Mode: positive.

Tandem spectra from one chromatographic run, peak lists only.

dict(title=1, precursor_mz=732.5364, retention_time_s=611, masses=[87.045, 184.894, 193.081, 261.122, 299.294, 309.173, 588.853, 645.955, 708.489, 729.386, 729.495, 729.995, 730.154, 730.401, 730.502, 730.586, 730.998, 732.535], heights=[6, 5, 4, 6, 8, 6, 6, 5, 7, 5, 58, 71, 11, 6, 38, 6, 12, 100])

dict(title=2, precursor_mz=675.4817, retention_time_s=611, masses=[179.059, 221.118, 231.055, 309.279, 369.376, 401.156, 423.437, 448.290, 638.406, 671.791, 672.146, 672.457, 672.787, 672.961, 673.004, 673.470, 673.495, 675.486], heights=[7, 6, 8, 21, 7, 8, 7, 8, 7, 9, 9, 77, 10, 37, 27, 22, 30, 100])

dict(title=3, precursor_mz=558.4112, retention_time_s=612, masses=[81.007, 101.068, 139.072, 174.081, 194.085, 209.078, 221.078, 249.072, 295.144, 365.209, 390.192, 394.229, 403.944, 413.171, 489.442, 555.278, 556.280, 558.408], heights=[2, 2, 2, 2, 2, 3, 2, 2, 2, 2, 2, 2, 2, 2, 2, 2, 5, 100])

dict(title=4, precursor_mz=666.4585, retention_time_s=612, masses=[163.002, 165.049, 223.149, 270.222, 283.265, 383.142, 397.188, 479.332, 580.409, 586.115, 662.981, 663.451, 663.907, 663.962, 664.463, 664.606, 664.947, 666.461], heights=[8, 7, 7, 7, 12, 7, 7, 7, 8, 7, 9, 95, 17, 79, 38, 13, 17, 100])

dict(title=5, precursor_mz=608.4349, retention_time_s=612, masses=[101.090, 123.043, 124.085, 133.981, 141.164, 243.019, 253.289, 269.289, 283.261, 311.332, 361.183, 573.539, 590.559, 597.469, 605.058, 606.426, 606.923, 608.438], heights=[6, 6, 8, 7, 7, 7, 11, 6, 6, 6, 7, 7, 8, 11, 6, 26, 8, 100])

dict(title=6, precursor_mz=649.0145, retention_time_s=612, masses=[81.032, 211.056, 215.132, 265.149, 282.283, 292.949, 311.331, 341.282, 409.068, 478.833, 616.702, 620.414, 621.411, 645.456, 645.959, 646.465, 646.961, 647.447], heights=[23, 18, 18, 19, 19, 29, 23, 21, 20, 18, 21, 21, 19, 100, 38, 45, 45, 35])

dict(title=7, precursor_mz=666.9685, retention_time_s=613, masses=[173.063, 179.096, 365.095, 429.400, 551.331, 573.415, 607.391, 608.433, 649.671, 663.456, 663.778, 663.965, 664.463, 664.959, 665.121, 665.324, 665.413, 665.467], heights=[10, 9, 11, 9, 13, 9, 11, 10, 10, 100, 11, 55, 61, 10, 12, 10, 14, 16])

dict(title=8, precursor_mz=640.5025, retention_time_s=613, masses=[81.030, 99.116, 132.987, 285.289, 299.752, 311.335, 312.253, 369.382, 379.241, 623.524, 637.461, 637.671, 637.916, 637.968, 638.110, 638.456, 638.689, 638.759], heights=[67, 48, 45, 45, 58, 97, 48, 56, 61, 70, 77, 71, 61, 50, 100, 91, 56, 44])

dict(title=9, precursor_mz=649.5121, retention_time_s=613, masses=[197.232, 255.126, 293.137, 341.285, 387.253, 389.250, 399.822, 463.330, 472.260, 483.106, 487.317, 641.492, 645.955, 646.459, 646.969, 647.356, 647.477, 649.506], heights=[60, 40, 39, 40, 39, 55, 55, 40, 51, 48, 41, 44, 81, 92, 91, 48, 100, 92])

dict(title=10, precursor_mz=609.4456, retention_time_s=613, masses=[85.100, 117.093, 119.105, 127.148, 221.075, 283.747, 307.138, 353.171, 369.373, 459.006, 481.082, 483.365, 600.940, 606.420, 607.300, 607.414, 607.485, 609.441], heights=[13, 9, 8, 8, 12, 13, 11, 8, 11, 8, 8, 8, 8, 11, 10, 19, 11, 100])

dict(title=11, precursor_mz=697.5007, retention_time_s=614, masses=[78.979, 121.100, 122.941, 153.053, 260.130, 284.283, 311.295, 404.222, 447.252, 622.558, 683.245, 694.489, 694.993, 695.315, 695.413, 695.491, 695.798, 697.496], heights=[7, 7, 7, 7, 6, 7, 6, 6, 6, 6, 8, 21, 19, 10, 8, 9, 9, 100])

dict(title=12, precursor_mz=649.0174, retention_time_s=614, masses=[111.119, 117.090, 229.013, 254.984, 311.333, 312.275, 312.765, 342.165, 369.367, 427.424, 443.220, 640.990, 645.461, 645.757, 645.960, 646.451, 646.667, 647.433], heights=[36, 38, 26, 31, 56, 29, 54, 27, 41, 36, 28, 50, 100, 33, 26, 41, 27, 38])

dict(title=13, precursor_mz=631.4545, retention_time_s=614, masses=[99.080, 115.963, 166.057, 178.927, 251.162, 252.226, 379.222, 383.088, 459.275, 461.350, 562.990, 568.524, 622.620, 627.943, 628.422, 628.967, 629.458, 631.459], heights=[7, 6, 6, 6, 8, 9, 6, 8, 8, 7, 7, 7, 9, 8, 12, 10, 16, 100])

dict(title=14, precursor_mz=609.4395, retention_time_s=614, masses=[85.102, 121.060, 127.074, 132.994, 148.955, 177.092, 259.201, 262.254, 305.117, 313.110, 370.386, 428.239, 459.208, 606.284, 606.432, 607.400, 607.550, 609.445], heights=[8, 8, 5, 5, 4, 4, 6, 5, 6, 4, 5, 6, 4, 6, 11, 7, 5, 100])

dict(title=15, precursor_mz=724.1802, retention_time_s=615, masses=[99.116, 215.167, 267.176, 299.295, 305.879, 306.252, 313.186, 320.996, 648.443, 685.445, 686.425, 687.525, 699.497, 720.517, 721.010, 721.535, 722.515, 724.189], heights=[45, 31, 31, 61, 33, 46, 30, 30, 30, 100, 43, 30, 43, 35, 43, 62, 57, 34])

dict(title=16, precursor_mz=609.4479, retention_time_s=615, masses=[139.070, 215.019, 215.152, 246.889, 277.224, 302.209, 307.974, 311.338, 326.196, 331.189, 385.348, 441.173, 541.270, 590.558, 606.420, 607.396, 607.449, 609.443], heights=[6, 5, 6, 5, 7, 5, 6, 7, 7, 5, 5, 6, 5, 8, 5, 12, 13, 100])

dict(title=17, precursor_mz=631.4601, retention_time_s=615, masses=[86.104, 171.062, 211.102, 213.024, 235.156, 309.161, 426.254, 522.326, 613.562, 628.443, 628.934, 629.096, 629.280, 629.342, 629.429, 629.669, 629.936, 631.461], heights=[5, 5, 5, 5, 5, 5, 5, 5, 5, 7, 5, 6, 9, 8, 9, 5, 7, 100])

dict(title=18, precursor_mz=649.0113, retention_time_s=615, masses=[85.103, 123.043, 214.978, 255.169, 309.282, 312.267, 341.790, 399.330, 470.347, 612.443, 615.960, 633.040, 639.021, 641.004, 644.944, 645.469, 646.476, 647.445], heights=[48, 50, 31, 34, 32, 66, 53, 30, 30, 44, 35, 33, 30, 41, 49, 100, 79, 32])

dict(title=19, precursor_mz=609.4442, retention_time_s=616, masses=[123.039, 145.103, 197.225, 251.107, 253.292, 255.074, 270.718, 322.771, 349.197, 379.182, 513.716, 546.827, 575.304, 606.410, 606.459, 607.342, 607.403, 609.445], heights=[2, 2, 2, 2, 4, 2, 3, 3, 2, 2, 3, 2, 3, 3, 2, 3, 4, 100])

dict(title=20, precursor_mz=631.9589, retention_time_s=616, masses=[113.093, 117.092, 156.117, 217.102, 281.126, 318.143, 344.888, 358.237, 373.224, 383.940, 520.328, 560.080, 628.927, 629.101, 629.409, 630.341, 630.443, 631.960], heights=[11, 21, 10, 12, 14, 13, 13, 11, 17, 12, 10, 14, 16, 11, 21, 15, 29, 100])

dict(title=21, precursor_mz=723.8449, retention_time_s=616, masses=[94.063, 99.118, 101.100, 115.074, 200.120, 235.162, 286.861, 291.232, 302.214, 445.282, 497.333, 649.642, 685.431, 686.434, 713.444, 718.450, 720.012, 720.520], heights=[28, 24, 28, 39, 27, 26, 26, 25, 42, 34, 34, 25, 100, 31, 27, 27, 48, 56])

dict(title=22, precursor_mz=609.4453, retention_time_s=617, masses=[81.029, 85.105, 117.966, 132.911, 185.888, 210.979, 285.253, 285.285, 325.163, 328.768, 364.231, 371.243, 606.417, 606.923, 606.971, 607.463, 607.534, 609.443], heights=[7, 3, 3, 3, 3, 3, 3, 4, 4, 3, 3, 3, 4, 7, 4, 3, 3, 100])

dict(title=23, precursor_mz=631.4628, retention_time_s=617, masses=[85.103, 108.087, 118.970, 141.160, 153.054, 175.135, 217.109, 319.051, 397.238, 519.516, 628.746, 628.920, 628.989, 629.300, 629.441, 629.488, 629.934, 631.460], heights=[5, 5, 6, 6, 6, 8, 6, 5, 7, 5, 6, 5, 8, 9, 12, 7, 5, 100])

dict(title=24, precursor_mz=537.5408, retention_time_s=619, masses=[101.070, 203.056, 217.097, 223.130, 269.130, 281.291, 282.277, 282.324, 283.151, 283.285, 299.307, 311.143, 419.221, 497.011, 503.875, 535.303, 535.338, 537.537], heights=[8, 7, 7, 7, 7, 23, 100, 8, 9, 15, 23, 7, 7, 8, 8, 9, 11, 75])

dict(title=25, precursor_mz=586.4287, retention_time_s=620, masses=[173.077, 204.985, 207.107, 251.125, 259.912, 269.242, 290.945, 291.159, 333.952, 349.177, 353.125, 373.035, 416.245, 517.310, 527.429, 544.562, 582.893, 583.274], heights=[62, 44, 42, 100, 56, 46, 71, 44, 50, 44, 48, 50, 52, 46, 46, 54, 48, 54])

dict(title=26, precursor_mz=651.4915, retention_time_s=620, masses=[233.179, 311.334, 341.285, 640.498, 640.998, 648.443, 648.950, 649.005, 649.448, 649.511, 651.492], heights=[1, 1, 1, 1, 1, 1, 1, 1, 1, 1, 100])

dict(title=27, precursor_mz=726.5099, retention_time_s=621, masses=[117.089, 186.117, 247.832, 248.164, 286.859, 364.272, 524.339, 555.976, 663.449, 685.418, 686.437, 694.481, 722.477, 723.016, 723.503, 724.009, 724.515, 726.504], heights=[11, 8, 10, 13, 9, 12, 9, 8, 8, 20, 15, 9, 9, 19, 16, 15, 10, 100])

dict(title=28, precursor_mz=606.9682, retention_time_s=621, masses=[113.133, 189.973, 192.077, 241.186, 285.286, 335.218, 357.777, 401.271, 437.228, 519.971, 570.229, 593.468, 594.667, 603.434, 604.451, 605.221, 605.269, 605.396], heights=[77, 59, 69, 72, 69, 77, 77, 77, 85, 62, 64, 62, 69, 62, 87, 100, 62, 95])

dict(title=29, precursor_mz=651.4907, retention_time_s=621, masses=[312.765, 341.278, 648.447, 648.955, 649.008, 649.447, 649.509, 651.491], heights=[1, 1, 1, 1, 1, 1, 1, 100])

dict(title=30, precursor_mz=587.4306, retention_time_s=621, masses=[193.088, 219.002, 281.902, 308.292, 334.952, 364.287, 369.176, 399.265, 468.970, 509.515, 544.993, 584.356, 584.555, 584.863, 585.276, 585.396, 585.448, 587.429], heights=[9, 9, 11, 8, 9, 8, 8, 8, 8, 7, 7, 8, 9, 10, 11, 14, 9, 100])
